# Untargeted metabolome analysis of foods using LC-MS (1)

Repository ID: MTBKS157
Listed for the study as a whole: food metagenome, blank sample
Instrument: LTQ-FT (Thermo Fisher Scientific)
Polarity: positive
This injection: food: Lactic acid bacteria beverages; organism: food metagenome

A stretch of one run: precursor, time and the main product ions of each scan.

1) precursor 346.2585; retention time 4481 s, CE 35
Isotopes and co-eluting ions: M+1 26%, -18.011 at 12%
{"ions": [
  {"moz": 122.961, "y": 6},
  {"moz": 153.099, "y": 6},
  {"moz": 163.039, "y": 7},
  {"moz": 164.968, "y": 12},
  {"moz": 173.121, "y": 6},
  {"moz": 197.003, "y": 25},
  {"moz": 227.116, "y": 29},
  {"moz": 239.193, "y": 15},
  {"moz": 249.232, "y": 11},
  {"moz": 253.129, "y": 25},
  {"moz": 275.196, "y": 25},
  {"moz": 279.321, "y": 23},
  {"moz": 296.365, "y": 12},
  {"moz": 297.144, "y": 31},
  {"moz": 310.347, "y": 17},
  {"moz": 311.063, "y": 7},
  {"moz": 315.156, "y": 11},
  {"moz": 319.119, "y": 11},
  {"moz": 327.378, "y": 16},
  {"moz": 328.135, "y": 100},
  {"moz": 329.067, "y": 71},
  {"moz": 334.212, "y": 7}
]}

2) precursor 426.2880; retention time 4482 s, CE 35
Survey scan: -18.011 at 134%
{"ions": [
  {"moz": 128.992, "y": 18},
  {"moz": 139.184, "y": 5},
  {"moz": 171.198, "y": 11},
  {"moz": 213.213, "y": 16},
  {"moz": 233.101, "y": 14},
  {"moz": 256.020, "y": 8},
  {"moz": 271.175, "y": 7},
  {"moz": 281.175, "y": 19},
  {"moz": 328.166, "y": 5},
  {"moz": 333.001, "y": 7},
  {"moz": 335.717, "y": 12},
  {"moz": 345.410, "y": 12},
  {"moz": 353.389, "y": 8},
  {"moz": 376.245, "y": 36},
  {"moz": 377.206, "y": 9},
  {"moz": 380.295, "y": 23},
  {"moz": 381.232, "y": 23},
  {"moz": 394.948, "y": 30},
  {"moz": 399.459, "y": 9},
  {"moz": 408.030, "y": 100},
  {"moz": 408.654, "y": 10},
  {"moz": 409.767, "y": 14}
]}

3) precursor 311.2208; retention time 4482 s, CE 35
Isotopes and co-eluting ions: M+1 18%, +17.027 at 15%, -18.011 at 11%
{"ions": [
  {"moz": 237.044, "y": 20},
  {"moz": 255.098, "y": 20},
  {"moz": 275.232, "y": 10},
  {"moz": 293.079, "y": 100}
]}

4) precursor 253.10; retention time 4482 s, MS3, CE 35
{"ions": [
  {"moz": 129.009, "y": 55},
  {"moz": 151.094, "y": 100},
  {"moz": 169.951, "y": 20},
  {"moz": 225.144, "y": 30},
  {"moz": 238.193, "y": 65}
]}

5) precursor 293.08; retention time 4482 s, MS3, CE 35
{"ions": [
  {"moz": 151.008, "y": 6},
  {"moz": 151.924, "y": 6},
  {"moz": 165.087, "y": 4},
  {"moz": 197.052, "y": 10},
  {"moz": 211.086, "y": 10},
  {"moz": 221.123, "y": 15},
  {"moz": 235.114, "y": 15},
  {"moz": 237.054, "y": 100},
  {"moz": 239.211, "y": 5},
  {"moz": 247.198, "y": 8},
  {"moz": 251.150, "y": 6},
  {"moz": 257.391, "y": 6},
  {"moz": 275.241, "y": 94}
]}

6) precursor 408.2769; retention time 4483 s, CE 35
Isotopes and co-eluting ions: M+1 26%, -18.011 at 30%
{"ions": [
  {"moz": 187.200, "y": 9},
  {"moz": 212.140, "y": 8},
  {"moz": 223.015, "y": 15},
  {"moz": 265.251, "y": 22},
  {"moz": 269.154, "y": 10},
  {"moz": 276.091, "y": 7},
  {"moz": 281.098, "y": 11},
  {"moz": 328.247, "y": 16},
  {"moz": 329.284, "y": 29},
  {"moz": 335.344, "y": 12},
  {"moz": 337.355, "y": 45},
  {"moz": 340.404, "y": 6},
  {"moz": 341.100, "y": 36},
  {"moz": 341.719, "y": 29},
  {"moz": 344.034, "y": 16},
  {"moz": 345.185, "y": 21},
  {"moz": 355.125, "y": 90},
  {"moz": 359.043, "y": 48},
  {"moz": 362.284, "y": 15},
  {"moz": 373.435, "y": 19},
  {"moz": 390.358, "y": 100},
  {"moz": 391.104, "y": 69}
]}

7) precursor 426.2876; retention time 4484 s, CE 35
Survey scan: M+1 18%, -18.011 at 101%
{"ions": [
  {"moz": 151.151, "y": 43},
  {"moz": 171.014, "y": 16},
  {"moz": 199.212, "y": 39},
  {"moz": 211.007, "y": 10},
  {"moz": 221.248, "y": 8},
  {"moz": 230.930, "y": 22},
  {"moz": 250.907, "y": 14},
  {"moz": 281.353, "y": 46},
  {"moz": 288.694, "y": 12},
  {"moz": 294.181, "y": 12},
  {"moz": 311.072, "y": 44},
  {"moz": 346.277, "y": 37},
  {"moz": 349.392, "y": 14},
  {"moz": 381.158, "y": 12},
  {"moz": 384.733, "y": 69},
  {"moz": 393.214, "y": 30},
  {"moz": 395.242, "y": 56},
  {"moz": 397.895, "y": 13},
  {"moz": 403.110, "y": 20},
  {"moz": 406.422, "y": 15},
  {"moz": 408.123, "y": 100},
  {"moz": 409.021, "y": 88}
]}

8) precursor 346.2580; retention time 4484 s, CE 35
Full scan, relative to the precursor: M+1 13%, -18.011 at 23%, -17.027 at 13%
{"ions": [
  {"moz": 123.058, "y": 9},
  {"moz": 149.050, "y": 9},
  {"moz": 169.024, "y": 28},
  {"moz": 201.007, "y": 9},
  {"moz": 219.082, "y": 14},
  {"moz": 221.078, "y": 8},
  {"moz": 223.105, "y": 18},
  {"moz": 224.921, "y": 8},
  {"moz": 235.234, "y": 18},
  {"moz": 249.206, "y": 15},
  {"moz": 253.185, "y": 17},
  {"moz": 255.177, "y": 18},
  {"moz": 259.724, "y": 18},
  {"moz": 267.245, "y": 9},
  {"moz": 275.340, "y": 88},
  {"moz": 283.294, "y": 7},
  {"moz": 291.099, "y": 21},
  {"moz": 293.251, "y": 48},
  {"moz": 297.360, "y": 21},
  {"moz": 314.702, "y": 22},
  {"moz": 328.249, "y": 100},
  {"moz": 329.044, "y": 21}
]}

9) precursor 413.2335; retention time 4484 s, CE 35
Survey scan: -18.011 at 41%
{"ions": [
  {"moz": 213.048, "y": 9},
  {"moz": 225.918, "y": 11},
  {"moz": 227.248, "y": 7},
  {"moz": 235.237, "y": 11},
  {"moz": 251.057, "y": 6},
  {"moz": 255.165, "y": 6},
  {"moz": 256.969, "y": 13},
  {"moz": 263.129, "y": 7},
  {"moz": 269.156, "y": 21},
  {"moz": 279.031, "y": 9},
  {"moz": 285.168, "y": 10},
  {"moz": 301.313, "y": 11},
  {"moz": 311.349, "y": 18},
  {"moz": 319.256, "y": 12},
  {"moz": 338.965, "y": 6},
  {"moz": 341.316, "y": 18},
  {"moz": 366.436, "y": 7},
  {"moz": 392.899, "y": 11},
  {"moz": 395.281, "y": 100},
  {"moz": 396.405, "y": 8},
  {"moz": 397.238, "y": 11},
  {"moz": 403.664, "y": 6}
]}

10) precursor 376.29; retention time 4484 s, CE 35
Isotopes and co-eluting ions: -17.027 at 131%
{"ions": [
  {"moz": 155.108, "y": 7},
  {"moz": 161.082, "y": 22},
  {"moz": 169.976, "y": 7},
  {"moz": 172.845, "y": 6},
  {"moz": 249.093, "y": 7},
  {"moz": 260.910, "y": 16},
  {"moz": 283.285, "y": 21},
  {"moz": 285.196, "y": 16},
  {"moz": 298.863, "y": 8},
  {"moz": 308.989, "y": 7},
  {"moz": 317.183, "y": 10},
  {"moz": 327.073, "y": 28},
  {"moz": 331.384, "y": 24},
  {"moz": 341.203, "y": 97},
  {"moz": 344.683, "y": 11},
  {"moz": 348.183, "y": 6},
  {"moz": 358.045, "y": 34},
  {"moz": 359.103, "y": 100},
  {"moz": 367.267, "y": 10}
]}

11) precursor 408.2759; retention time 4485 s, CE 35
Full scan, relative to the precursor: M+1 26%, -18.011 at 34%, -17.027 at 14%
{"ions": [
  {"moz": 189.072, "y": 20},
  {"moz": 203.108, "y": 82},
  {"moz": 205.036, "y": 19},
  {"moz": 205.806, "y": 25},
  {"moz": 241.228, "y": 30},
  {"moz": 243.268, "y": 60},
  {"moz": 260.990, "y": 61},
  {"moz": 271.062, "y": 44},
  {"moz": 272.065, "y": 64},
  {"moz": 279.113, "y": 67},
  {"moz": 288.275, "y": 68},
  {"moz": 294.182, "y": 28},
  {"moz": 295.933, "y": 19},
  {"moz": 339.251, "y": 63},
  {"moz": 348.313, "y": 36},
  {"moz": 350.064, "y": 38},
  {"moz": 354.966, "y": 73},
  {"moz": 358.043, "y": 50},
  {"moz": 359.338, "y": 100},
  {"moz": 372.929, "y": 28},
  {"moz": 377.409, "y": 53},
  {"moz": 389.833, "y": 19}
]}

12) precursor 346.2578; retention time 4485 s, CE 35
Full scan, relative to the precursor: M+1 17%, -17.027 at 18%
{"ions": [
  {"moz": 169.161, "y": 7},
  {"moz": 178.850, "y": 7},
  {"moz": 182.137, "y": 6},
  {"moz": 191.189, "y": 17},
  {"moz": 193.070, "y": 18},
  {"moz": 201.052, "y": 10},
  {"moz": 223.064, "y": 19},
  {"moz": 241.112, "y": 59},
  {"moz": 243.724, "y": 9},
  {"moz": 251.103, "y": 15},
  {"moz": 255.949, "y": 7},
  {"moz": 264.011, "y": 5},
  {"moz": 279.271, "y": 23},
  {"moz": 283.190, "y": 8},
  {"moz": 293.327, "y": 43},
  {"moz": 310.006, "y": 26},
  {"moz": 310.855, "y": 21},
  {"moz": 315.245, "y": 60},
  {"moz": 328.332, "y": 100},
  {"moz": 329.140, "y": 37}
]}
